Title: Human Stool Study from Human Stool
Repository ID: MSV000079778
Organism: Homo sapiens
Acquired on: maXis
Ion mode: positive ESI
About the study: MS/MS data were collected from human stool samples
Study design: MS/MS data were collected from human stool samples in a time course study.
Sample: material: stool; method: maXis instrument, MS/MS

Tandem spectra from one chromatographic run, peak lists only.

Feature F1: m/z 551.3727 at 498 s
#mass;I(rel)
124.079;6
136.116;61
137.119;6
180.106;100
181.109;15
259.186;42
260.188;8
301.197;5
305.192;4
426.284;14
427.290;3

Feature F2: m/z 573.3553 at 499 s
#mass;I(rel)
123.121;6
146.060;20
148.076;29
150.093;6
155.071;7
168.105;11
202.087;100
203.090;11
204.095;6
269.170;7
275.184;5
281.168;16
293.193;5
313.158;8
315.175;83
316.177;21
327.177;35
328.182;9
448.265;10
563.280;7
564.275;5
573.355;37

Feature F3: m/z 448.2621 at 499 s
#mass;I(rel)
95.091;19
105.073;29
109.104;33
132.014;74
135.117;23
137.064;48
145.103;22
151.078;100
159.121;34
161.135;31
163.075;28
175.112;25
177.096;29
187.153;24
191.113;26
205.128;21
215.185;40
217.123;33
241.194;21
269.206;24
431.292;21
445.346;24

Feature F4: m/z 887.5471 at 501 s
#mass;I(rel)
155.071;7
165.094;8
166.089;18
180.106;100
181.108;25
289.159;10
291.178;20
301.159;11
303.177;53
304.177;18
305.192;58
306.195;8
345.184;7
430.280;10
470.277;26
495.327;7
497.304;7
497.347;9
583.363;29
584.358;9
595.360;20
596.367;7

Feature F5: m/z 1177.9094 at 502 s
#mass;I(rel)
339.276;6
357.289;100
358.291;24
359.292;3
375.298;18
376.301;5
785.611;13
786.614;5

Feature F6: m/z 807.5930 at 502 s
#mass;I(rel)
357.287;7
415.292;100
416.294;29
417.296;4
433.302;13
434.305;4

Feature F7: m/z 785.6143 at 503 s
#mass;I(rel)
195.142;4
215.184;5
221.158;3
243.215;4
247.175;4
275.206;3
321.265;4
339.276;12
340.279;3
357.290;100
358.291;40
359.293;5
375.298;4

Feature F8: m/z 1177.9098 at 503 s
#mass;I(rel)
339.276;7
357.289;100
358.291;30
359.293;4
375.298;19
376.301;5
785.611;12
786.614;6

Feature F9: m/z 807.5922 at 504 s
#mass;I(rel)
357.286;7
411.258;3
413.275;6
415.292;100
416.294;29
417.296;6
433.302;12
434.305;4

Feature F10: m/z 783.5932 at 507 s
#mass;I(rel)
195.142;3
215.184;4
221.158;3
247.174;4
319.249;4
321.264;3
337.260;20
338.263;5
339.275;11
355.271;58
356.274;17
357.287;100
358.290;26
373.282;30
374.285;9
375.294;4

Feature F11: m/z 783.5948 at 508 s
#mass;I(rel)
195.142;4
243.214;4
321.264;3
337.260;10
339.275;12
355.271;28
356.274;7
357.287;100
358.289;25
359.292;3
373.282;18
374.284;4
375.296;4

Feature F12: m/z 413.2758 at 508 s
#mass;I(rel)
93.069;9
107.089;14
119.088;75
121.108;7
133.104;8
135.083;13
145.102;9
147.119;12
149.092;7
149.131;8
213.170;8
229.144;8
229.166;9
261.195;11
269.133;10
337.254;11
355.275;18
357.285;14
358.290;7
397.321;16
411.265;8
413.275;100

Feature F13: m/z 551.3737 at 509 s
#mass;I(rel)
126.095;3
136.115;25
180.107;100
181.109;11
259.187;15
305.193;4
426.285;5

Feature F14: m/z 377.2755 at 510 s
#mass;I(rel)
107.089;20
109.105;15
119.089;18
121.104;25
131.090;17
133.105;24
135.120;23
147.121;26
149.137;19
159.120;15
161.137;31
163.153;13
175.152;21
195.140;14
201.168;17
215.185;21
221.158;14
247.175;20
321.169;16
339.273;17
357.286;60
377.275;100

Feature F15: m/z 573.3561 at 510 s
#mass;I(rel)
136.117;4
146.060;12
148.076;35
202.088;100
203.092;16
269.165;4
281.169;7
283.181;6
315.176;88
316.177;17
323.181;3
327.176;40
328.176;6
448.263;6
573.355;22

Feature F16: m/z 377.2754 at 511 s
#mass;I(rel)
105.073;16
107.089;22
119.089;15
121.103;33
133.104;35
135.120;29
145.102;20
147.120;37
149.136;21
159.121;20
161.136;28
163.150;16
175.152;14
187.152;21
201.167;25
215.184;20
235.174;14
243.218;15
321.262;15
357.287;56
358.292;30
377.276;100

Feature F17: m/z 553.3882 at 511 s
#mass;I(rel)
126.094;4
136.115;26
137.118;4
180.106;100
181.109;14
259.187;7
301.197;3
305.192;4
426.283;4

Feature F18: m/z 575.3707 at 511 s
#mass;I(rel)
136.113;4
146.061;8
148.076;30
155.071;4
202.088;91
203.093;16
281.168;11
283.184;8
315.174;100
316.180;25
327.174;40
328.175;10
573.351;15
575.371;18

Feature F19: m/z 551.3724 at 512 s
#mass;I(rel)
126.095;4
136.116;31
180.106;100
181.109;12
259.186;12
261.201;3
305.193;5
426.284;4

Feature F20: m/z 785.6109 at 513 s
#mass;I(rel)
149.138;3
175.152;4
181.123;4
195.141;6
215.185;6
275.204;5
321.265;4
337.266;4
339.275;10
355.270;10
356.272;4
357.287;100
358.292;24
359.292;5
373.280;10
375.293;6
393.269;3
606.441;4

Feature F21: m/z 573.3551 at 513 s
#mass;I(rel)
141.054;6
146.062;16
148.076;33
156.080;6
159.070;7
166.095;9
168.106;6
173.090;7
175.114;6
202.088;86
203.093;11
249.191;8
281.171;12
315.176;100
315.231;7
316.178;15
327.173;38
328.182;13
335.175;6
570.426;6
571.367;6
573.357;25

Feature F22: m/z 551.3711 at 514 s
#mass;I(rel)
136.115;31
137.119;5
180.106;100
181.108;10
259.187;12
301.198;3
305.191;4
426.283;6

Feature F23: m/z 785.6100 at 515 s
#mass;I(rel)
147.121;5
155.072;4
175.155;4
180.107;4
181.127;4
183.138;4
215.183;7
243.214;6
275.206;4
338.268;4
339.273;9
355.275;13
356.276;4
357.285;100
358.290;34
359.294;7
373.280;6
376.303;4
393.279;4
395.280;4
439.325;7
606.435;6

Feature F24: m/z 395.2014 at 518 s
#mass;I(rel)
95.053;7
95.091;6
125.065;7
135.086;7
149.027;6
155.075;42
166.037;7
169.127;6
173.084;7
174.136;6
211.090;7
268.182;8
270.332;8
300.287;6
307.176;23
308.175;7
309.170;6
351.177;15
353.180;100
354.185;23
354.268;8
357.275;15

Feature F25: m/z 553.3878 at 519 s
#mass;I(rel)
126.094;5
136.115;33
180.106;100
181.109;15
259.187;13
260.193;4
261.201;5
305.193;5
426.283;5

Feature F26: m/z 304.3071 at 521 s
#mass;I(rel)
91.056;29
92.060;7
121.953;7
126.157;7
135.026;7
138.136;8
140.091;8
141.058;7
151.084;12
155.075;8
180.107;12
183.088;7
199.121;8
210.120;8
212.243;100
213.245;18
216.122;10
218.017;7
246.128;9
249.148;7
263.212;7
304.306;89

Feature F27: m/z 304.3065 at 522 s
#mass;I(rel)
76.893;8
91.056;12
105.075;8
119.087;11
134.062;8
138.917;8
146.112;8
147.123;8
149.133;13
180.101;9
187.065;8
201.171;10
209.110;8
212.242;100
213.248;31
214.241;12
215.151;8
244.137;9
259.167;12
261.120;9
276.134;9
304.309;68

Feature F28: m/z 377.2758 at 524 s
#mass;I(rel)
121.104;40
133.106;40
135.120;41
145.102;32
147.121;42
148.124;34
149.138;27
159.120;48
161.136;52
167.111;23
175.152;38
177.130;23
187.150;24
195.141;26
215.186;32
221.159;27
247.174;29
321.269;23
357.286;100
358.290;25
375.257;42
377.272;60

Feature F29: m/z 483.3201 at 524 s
#mass;I(rel)
109.104;7
121.106;5
133.107;6
145.104;6
149.098;43
150.103;7
151.079;21
151.152;6
165.094;18
166.096;15
168.103;6
177.095;7
187.153;6
191.108;8
201.166;6
205.126;9
315.232;6
333.248;31
334.250;8
335.256;5
481.306;6
483.318;100

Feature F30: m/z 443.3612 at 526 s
#mass;I(rel)
107.090;24
133.100;15
135.117;15
149.097;55
151.080;59
152.076;13
159.121;22
161.135;18
163.112;13
165.095;100
165.121;17
171.121;13
175.115;16
177.167;17
179.113;23
187.151;15
191.111;31
201.167;17
285.190;15
303.233;21
441.269;18
443.367;25

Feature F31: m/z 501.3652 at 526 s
#mass;I(rel)
133.103;9
135.120;9
146.083;7
148.119;7
159.087;10
167.078;9
189.170;9
191.187;10
195.136;8
201.166;10
229.195;8
243.220;8
245.166;10
273.185;9
275.192;7
315.200;9
335.277;10
394.320;9
445.225;8
485.358;17
499.350;22
501.368;100

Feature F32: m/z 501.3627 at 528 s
#mass;I(rel)
104.114;11
108.095;12
145.110;14
155.095;11
159.124;13
165.093;21
177.171;11
180.106;10
187.151;11
209.132;11
237.158;14
291.154;11
337.280;23
351.249;11
363.251;13
485.298;13
485.376;15
493.291;13
498.340;10
499.351;31
499.395;15
501.364;100

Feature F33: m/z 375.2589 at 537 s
#mass;I(rel)
107.087;20
135.123;22
147.122;38
149.099;36
149.157;24
159.122;32
161.135;23
163.121;25
165.102;18
166.086;20
172.127;17
191.136;21
213.163;23
227.189;19
249.203;17
259.209;19
290.690;19
314.241;16
315.238;19
324.278;17
355.277;18
375.262;100

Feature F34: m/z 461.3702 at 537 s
#mass;I(rel)
107.090;11
109.101;9
121.103;13
123.123;7
135.121;8
137.100;12
139.056;7
149.100;36
150.102;17
151.079;26
165.095;100
166.096;16
168.108;7
175.154;9
177.094;11
189.135;7
191.112;13
201.173;9
205.126;8
215.181;9
287.142;7
459.313;14

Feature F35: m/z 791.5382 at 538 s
#mass;I(rel)
120.084;9
129.112;10
143.079;7
155.073;23
156.078;11
159.074;11
168.101;10
173.087;8
180.099;9
270.113;7
330.345;10
344.139;7
375.263;18
376.261;10
379.282;14
419.237;9
437.219;11
514.262;8
749.426;8
773.535;11
789.495;13
791.535;100

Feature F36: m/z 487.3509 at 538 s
#mass;I(rel)
105.074;16
133.104;13
143.079;16
145.106;13
149.099;33
158.117;10
159.119;12
163.152;17
167.085;10
168.102;11
169.102;13
171.123;13
173.139;14
179.086;11
199.116;12
207.160;11
225.165;14
230.023;10
253.179;10
395.339;18
484.326;10
487.351;100

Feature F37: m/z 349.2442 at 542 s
#mass;I(rel)
68.052;10
91.053;9
95.087;15
111.122;10
119.091;16
133.105;15
137.099;40
138.059;9
140.073;9
145.103;9
147.123;11
161.097;13
161.133;13
163.080;10
165.095;100
166.096;26
185.142;10
201.126;9
329.147;10
342.707;11
347.234;20
349.244;31

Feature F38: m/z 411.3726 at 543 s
#mass;I(rel)
107.084;10
132.069;6
133.105;7
135.084;8
135.122;6
149.100;100
150.102;26
151.078;6
155.071;9
165.131;7
173.094;6
173.135;10
174.109;6
175.116;22
187.114;6
187.153;6
189.132;54
191.111;6
203.145;7
248.174;6
287.170;10
409.248;7

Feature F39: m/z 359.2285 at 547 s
#mass;I(rel)
99.051;15
119.033;15
119.094;18
129.066;14
133.104;15
139.141;15
145.101;21
147.118;18
155.088;14
159.119;19
163.079;14
165.093;19
177.096;14
187.159;22
197.134;17
199.146;16
220.047;14
221.161;17
242.117;15
247.180;17
357.271;18
359.229;100

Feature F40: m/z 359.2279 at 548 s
#mass;I(rel)
108.079;15
111.050;13
123.051;26
133.104;25
135.125;13
143.091;21
145.101;21
147.117;12
149.095;12
151.084;13
161.135;18
173.127;12
185.901;13
187.153;15
189.133;12
226.178;13
230.977;12
231.105;13
282.099;14
306.732;13
357.255;19
359.227;100

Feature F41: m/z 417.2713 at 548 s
#mass;I(rel)
91.057;15
105.073;16
109.101;19
117.072;13
119.091;16
121.106;16
133.105;14
145.104;30
149.132;15
159.120;16
165.099;15
173.101;14
177.095;16
185.133;13
205.130;18
232.102;13
255.218;13
315.229;22
321.300;15
339.242;17
415.285;15
417.272;100

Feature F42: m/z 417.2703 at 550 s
#mass;I(rel)
112.081;17
116.040;15
121.071;17
133.105;17
135.119;21
145.061;18
145.104;14
149.134;13
159.120;18
160.098;13
163.077;20
163.154;17
173.101;14
177.028;15
177.098;15
182.104;13
185.134;13
211.155;20
255.221;14
315.230;27
383.339;18
417.273;100

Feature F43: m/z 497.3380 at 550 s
#mass;I(rel)
109.103;21
131.092;21
133.102;17
135.120;19
137.102;18
139.075;17
143.085;16
149.137;17
159.121;19
165.094;100
166.100;31
173.130;18
187.149;16
219.140;21
233.201;18
235.166;18
325.216;20
333.249;33
335.267;17
479.336;18
495.311;36
497.332;90

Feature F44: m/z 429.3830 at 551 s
#mass;I(rel)
121.105;5
149.099;100
150.102;9
160.092;4
165.095;5
168.102;5
174.108;7
175.115;14
188.124;4
189.132;59
190.134;10
203.145;11
255.212;4
283.162;3
411.373;3
427.297;3

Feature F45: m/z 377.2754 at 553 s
#mass;I(rel)
107.083;14
109.105;12
121.105;14
123.044;16
130.075;12
147.120;21
149.100;20
149.133;15
150.107;12
159.122;12
161.131;13
173.141;17
187.155;15
217.204;27
225.171;15
262.274;13
278.257;29
295.164;16
317.259;14
332.223;16
375.262;23
377.275;100

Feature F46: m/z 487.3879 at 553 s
#mass;I(rel)
107.086;8
121.103;9
134.064;6
135.120;7
149.101;9
159.124;6
165.093;8
165.117;5
175.106;8
189.129;6
189.166;6
210.098;7
213.174;7
231.182;7
246.132;5
293.179;5
293.239;6
295.269;6
403.665;6
453.338;6
485.334;9
487.388;100

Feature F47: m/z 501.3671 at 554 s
#mass;I(rel)
119.087;6
126.087;6
135.083;4
137.099;5
159.122;5
177.169;7
180.110;7
189.132;7
191.119;6
235.135;5
256.157;4
263.156;6
335.266;7
337.280;15
357.206;5
398.215;5
445.332;6
483.363;6
485.394;7
498.361;5
499.387;55
501.365;100

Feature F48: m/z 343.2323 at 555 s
#mass;I(rel)
105.032;11
113.068;11
114.053;13
115.074;12
122.110;12
125.101;10
133.035;11
141.062;11
149.102;13
155.065;10
161.053;10
165.088;10
170.107;18
173.139;10
175.100;10
182.110;10
187.098;10
189.132;12
205.126;12
312.190;11
341.211;12
343.235;100

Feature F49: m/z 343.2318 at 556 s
#mass;I(rel)
83.038;13
95.085;11
109.065;12
121.102;20
125.034;11
129.069;11
131.091;17
133.097;13
145.038;13
147.087;14
161.068;12
163.123;11
164.106;11
173.923;12
176.085;13
195.038;11
253.078;12
253.114;13
264.167;11
306.231;12
319.173;12
343.231;100

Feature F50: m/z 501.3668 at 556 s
#mass;I(rel)
123.121;7
145.105;7
149.060;7
167.114;9
179.069;14
207.092;7
219.064;7
265.156;6
334.288;6
337.277;6
347.178;6
365.251;6
385.315;19
397.007;6
415.325;12
469.378;17
470.374;10
483.318;8
485.361;7
497.113;8
499.386;98
501.368;100

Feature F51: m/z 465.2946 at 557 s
#mass;I(rel)
117.075;11
121.104;12
125.096;19
135.081;21
149.100;95
150.102;18
151.078;30
166.098;12
171.101;12
175.114;17
177.096;13
189.132;100
190.135;12
203.151;20
218.165;12
257.197;12
277.223;15
306.099;11
317.217;44
391.253;21
411.378;13
465.293;30

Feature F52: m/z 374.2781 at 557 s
#mass;I(rel)
107.053;20
107.090;6
121.107;11
123.048;100
124.051;9
133.066;6
135.117;7
147.081;9
149.062;20
149.100;8
157.106;5
159.118;9
161.135;5
163.081;21
165.089;6
191.107;10
203.114;6
245.117;6
273.193;6
301.184;10
355.267;8
374.279;89

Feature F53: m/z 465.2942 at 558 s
#mass;I(rel)
119.085;15
135.084;15
149.100;100
150.100;26
151.076;31
161.138;12
163.075;16
163.110;15
165.095;25
175.117;35
177.094;16
177.122;12
178.101;15
181.127;15
189.131;90
190.140;20
205.127;20
231.143;21
266.187;12
317.221;12
389.051;12
391.251;20

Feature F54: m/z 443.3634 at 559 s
#mass;I(rel)
95.084;16
131.088;12
135.084;18
145.104;21
147.118;21
149.099;51
151.079;20
159.118;17
163.152;15
165.096;100
166.096;19
168.105;23
173.138;17
177.095;13
180.104;17
185.136;12
189.131;29
189.169;12
253.143;14
273.222;12
299.140;26
443.357;14

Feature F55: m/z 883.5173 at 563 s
#mass;I(rel)
155.075;3
180.106;32
213.114;3
273.129;4
287.147;12
299.146;100
300.149;17
303.175;4
305.195;19
306.196;4
319.209;4
464.235;7
466.243;3
501.368;3
591.335;58
592.337;17
593.350;9

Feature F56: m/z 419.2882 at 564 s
#mass;I(rel)
95.088;18
105.073;19
109.102;20
123.080;22
131.086;20
137.097;21
143.092;25
149.133;29
155.093;25
159.121;39
165.095;40
173.138;22
187.156;20
191.109;30
199.155;21
219.225;22
257.226;24
303.250;19
359.266;33
399.338;23
401.275;19
419.287;100

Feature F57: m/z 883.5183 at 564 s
#mass;I(rel)
155.075;4
180.106;47
181.110;3
194.123;4
273.130;4
287.146;16
288.146;4
299.146;100
300.150;15
301.156;4
305.194;20
306.196;3
419.291;11
464.227;4
466.245;3
487.381;3
591.333;73
591.439;4
592.335;26
593.339;5

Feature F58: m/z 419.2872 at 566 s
#mass;I(rel)
125.061;12
138.068;10
143.085;10
149.137;15
159.120;10
161.135;30
165.094;11
166.091;9
176.159;13
185.139;13
189.168;12
191.113;13
200.157;9
203.179;10
216.183;11
255.212;12
359.264;19
376.225;9
378.351;11
399.352;11
417.265;17
419.287;100

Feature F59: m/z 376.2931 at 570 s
#mass;I(rel)
95.089;4
107.053;10
107.086;5
109.104;4
119.088;4
123.047;100
124.051;7
133.070;6
133.106;5
137.064;6
145.068;5
145.105;3
147.084;6
147.118;4
149.063;20
163.078;21
164.081;4
285.192;6
301.267;5
303.203;19
356.274;3
376.295;46

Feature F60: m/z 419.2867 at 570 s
#mass;I(rel)
95.086;4
107.090;5
109.107;4
133.103;7
135.087;4
137.064;18
149.101;5
163.079;19
164.079;4
166.096;8
175.079;5
177.096;34
178.100;7
189.093;6
191.112;13
193.196;5
203.114;5
317.256;9
341.257;4
359.260;6
417.274;6
419.286;100
